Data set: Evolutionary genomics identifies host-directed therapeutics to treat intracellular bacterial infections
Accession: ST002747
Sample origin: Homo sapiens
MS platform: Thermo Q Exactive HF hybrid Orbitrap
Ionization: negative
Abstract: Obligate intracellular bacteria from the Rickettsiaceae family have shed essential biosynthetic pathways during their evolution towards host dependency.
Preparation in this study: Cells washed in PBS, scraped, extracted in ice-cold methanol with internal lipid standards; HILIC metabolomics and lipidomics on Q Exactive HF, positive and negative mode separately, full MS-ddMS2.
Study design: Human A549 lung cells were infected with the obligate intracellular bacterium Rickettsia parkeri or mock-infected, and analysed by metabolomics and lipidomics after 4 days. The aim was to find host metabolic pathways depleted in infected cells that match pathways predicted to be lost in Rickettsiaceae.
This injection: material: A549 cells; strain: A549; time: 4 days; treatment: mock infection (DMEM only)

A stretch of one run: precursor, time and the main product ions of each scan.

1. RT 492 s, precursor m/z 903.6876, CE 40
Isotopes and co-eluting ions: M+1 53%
78.9536 18
78.9578 100
168.0423 23
301.7680 36
301.8098 63
654.6300 16
843.6963 61

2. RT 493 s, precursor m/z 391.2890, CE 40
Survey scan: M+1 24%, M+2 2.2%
59.0126 100
301.8073 3

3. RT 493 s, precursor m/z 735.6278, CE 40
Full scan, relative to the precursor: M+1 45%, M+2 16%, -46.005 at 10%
61.9871 100
301.7935 4

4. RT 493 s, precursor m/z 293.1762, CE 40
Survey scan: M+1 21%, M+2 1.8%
71.0128 6
96.9590 12
136.0888 17
177.0920 8
192.1149 23
193.1591 38
205.1236 8
220.1467 48
221.1295 4
221.1544 100
236.1052 73
249.1867 13
293.1768 42

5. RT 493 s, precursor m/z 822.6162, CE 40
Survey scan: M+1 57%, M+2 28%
61.9871 100
133.1264 4
190.8730 4
301.7850 6
353.3329 5
507.7572 4

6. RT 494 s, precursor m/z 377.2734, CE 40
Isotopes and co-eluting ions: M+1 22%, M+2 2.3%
54.0471 18
60.0462 24
77.9761 21
301.7899 100

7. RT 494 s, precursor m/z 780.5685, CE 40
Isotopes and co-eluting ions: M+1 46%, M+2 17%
61.9871 100
73.9014 5
81.9939 4
134.9445 5
249.2613 4
301.7966 23
422.0639 5

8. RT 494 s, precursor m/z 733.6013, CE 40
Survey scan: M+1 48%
59.0126 100
80.0166 6
83.0243 17
83.1096 7
227.8986 9
673.6414 36
710.6695 8

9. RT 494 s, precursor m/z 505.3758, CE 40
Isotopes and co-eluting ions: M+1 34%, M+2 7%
59.0126 100
301.7957 10
445.3552 7

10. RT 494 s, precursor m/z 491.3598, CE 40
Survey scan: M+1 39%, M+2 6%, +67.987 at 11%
123.9980 38
153.9970 37
154.8504 38
301.7984 100

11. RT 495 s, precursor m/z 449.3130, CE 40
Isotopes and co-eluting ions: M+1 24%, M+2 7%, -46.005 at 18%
54.7594 18
56.9785 15
63.7497 16
67.7208 17
301.7835 100
377.6280 23
425.5399 18
430.5670 20

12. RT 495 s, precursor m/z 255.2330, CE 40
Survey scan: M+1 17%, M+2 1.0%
59.9403 1
255.2330 100

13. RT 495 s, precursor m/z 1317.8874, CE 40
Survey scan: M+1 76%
92.0767 3
152.9951 44
227.2014 31
253.2174 100
281.2508 4
301.7950 5
364.1590 3
389.2107 20
407.2213 5
450.0115 4
589.3890 4
617.4171 33
643.4359 30
671.4766 4
753.4154 4
1317.8876 77

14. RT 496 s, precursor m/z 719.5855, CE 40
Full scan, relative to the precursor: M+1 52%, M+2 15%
57.9872 32
61.9873 75
204.1799 38
442.3189 37
540.5057 41
573.5464 46
673.6325 100

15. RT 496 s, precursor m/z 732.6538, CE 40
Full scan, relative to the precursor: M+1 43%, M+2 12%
59.0125 76
68.0871 10
68.9073 9
83.0239 75
85.0029 12
181.0914 10
234.0023 12
301.7940 24
418.4051 37
672.6310 100

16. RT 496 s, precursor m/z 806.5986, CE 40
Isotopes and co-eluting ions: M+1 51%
59.0127 5
62.9565 4
83.0237 4
99.9250 7
100.9330 7
115.9197 100
158.9749 31
265.7354 5
301.7757 15
301.8184 9
635.8993 4
648.5834 4

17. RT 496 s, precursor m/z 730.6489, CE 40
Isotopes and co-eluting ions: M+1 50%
61.9872 20
83.0239 100
86.0358 5
103.0957 5
112.0120 5
301.8029 5
355.1324 5
466.7839 5
474.2114 5

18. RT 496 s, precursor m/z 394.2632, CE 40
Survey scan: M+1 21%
61.9871 100
90.9331 16
128.1373 17
156.1601 16
301.7845 37
325.2883 19

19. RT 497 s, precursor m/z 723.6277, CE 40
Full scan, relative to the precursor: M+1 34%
61.9871 100
301.7981 3

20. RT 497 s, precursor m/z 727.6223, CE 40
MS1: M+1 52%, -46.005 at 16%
51.0101 4
61.9871 100
78.9176 9
171.0164 5
254.2421 4
301.7870 8
667.6550 7

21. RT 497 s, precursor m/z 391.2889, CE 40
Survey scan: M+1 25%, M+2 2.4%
59.0125 100
301.7858 5

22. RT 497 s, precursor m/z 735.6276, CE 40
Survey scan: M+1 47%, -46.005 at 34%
61.9871 100
88.0030 4
301.7969 4

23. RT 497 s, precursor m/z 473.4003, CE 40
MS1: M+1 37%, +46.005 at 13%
58.9763 5
72.0608 6
158.0798 6
473.3992 100

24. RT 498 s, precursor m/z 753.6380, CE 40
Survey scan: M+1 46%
61.9871 100

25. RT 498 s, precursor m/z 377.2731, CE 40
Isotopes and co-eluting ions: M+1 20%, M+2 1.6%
56.6367 17
81.5428 19
85.2762 15
112.2722 17
193.7025 17
301.7734 100
301.8172 51
310.5220 19

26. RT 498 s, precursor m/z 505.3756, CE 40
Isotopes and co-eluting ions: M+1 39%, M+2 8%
59.0126 100
161.9662 3
168.0095 4
191.9292 3
301.7791 6
331.2680 4
359.8939 4
445.3549 9
456.4467 4

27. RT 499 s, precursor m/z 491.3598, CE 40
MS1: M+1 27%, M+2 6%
54.3821 31
103.5033 31
104.7596 35
105.6457 32
110.2119 36
117.2384 30
152.2110 30
193.0411 34
194.4418 32
211.4554 34
256.7520 33
301.7867 100

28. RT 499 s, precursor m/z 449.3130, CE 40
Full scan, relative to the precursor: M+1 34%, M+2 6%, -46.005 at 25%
51.8989 23
71.9131 21
71.9224 24
220.1245 23
226.8054 23
301.7790 100
334.6698 20
426.9162 21

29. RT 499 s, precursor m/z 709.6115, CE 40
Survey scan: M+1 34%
61.9871 100

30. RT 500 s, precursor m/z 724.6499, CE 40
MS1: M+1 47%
61.9870 100
89.0234 3
237.2224 3
301.7984 7
337.3486 21
365.3434 3
664.6252 97

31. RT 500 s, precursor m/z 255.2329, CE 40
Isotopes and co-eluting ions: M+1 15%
68.9246 1
255.2328 100

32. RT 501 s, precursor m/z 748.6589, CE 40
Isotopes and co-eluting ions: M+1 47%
68.9944 8
83.0238 100
112.9844 7

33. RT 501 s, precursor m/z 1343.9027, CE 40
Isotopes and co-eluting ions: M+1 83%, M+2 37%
96.9687 4
152.9948 38
227.2020 4
253.2172 100
279.2330 3
389.2095 20
407.2203 6
643.4349 48
699.4662 4
779.4279 5
1343.9012 66

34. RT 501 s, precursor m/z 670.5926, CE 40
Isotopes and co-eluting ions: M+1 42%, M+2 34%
102.0101 21
269.0454 20
301.7893 100
316.1499 21
433.4867 20
469.8711 24

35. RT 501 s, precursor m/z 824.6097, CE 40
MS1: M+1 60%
59.0127 5
61.9873 8
100.9324 6
115.9196 100
158.9747 33
301.8063 8

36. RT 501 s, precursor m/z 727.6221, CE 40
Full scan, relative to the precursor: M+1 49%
61.9871 100

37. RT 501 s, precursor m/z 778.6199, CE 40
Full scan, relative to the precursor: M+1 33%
68.9945 100
112.9844 100
301.7738 6
301.8140 6
628.5280 4
684.9216 3

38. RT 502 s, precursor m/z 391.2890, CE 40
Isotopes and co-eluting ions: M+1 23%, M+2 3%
59.0126 100
301.7779 4

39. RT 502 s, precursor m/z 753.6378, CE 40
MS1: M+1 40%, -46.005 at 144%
60.9918 5
61.9871 100
66.9164 4
87.0079 6
88.0028 67
301.7723 13
301.8145 8
303.2244 4
331.8766 4
546.3294 5

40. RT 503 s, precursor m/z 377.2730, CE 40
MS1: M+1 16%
131.0785 37
148.0360 34
176.0594 33
215.7513 46
296.8157 36
301.7990 100
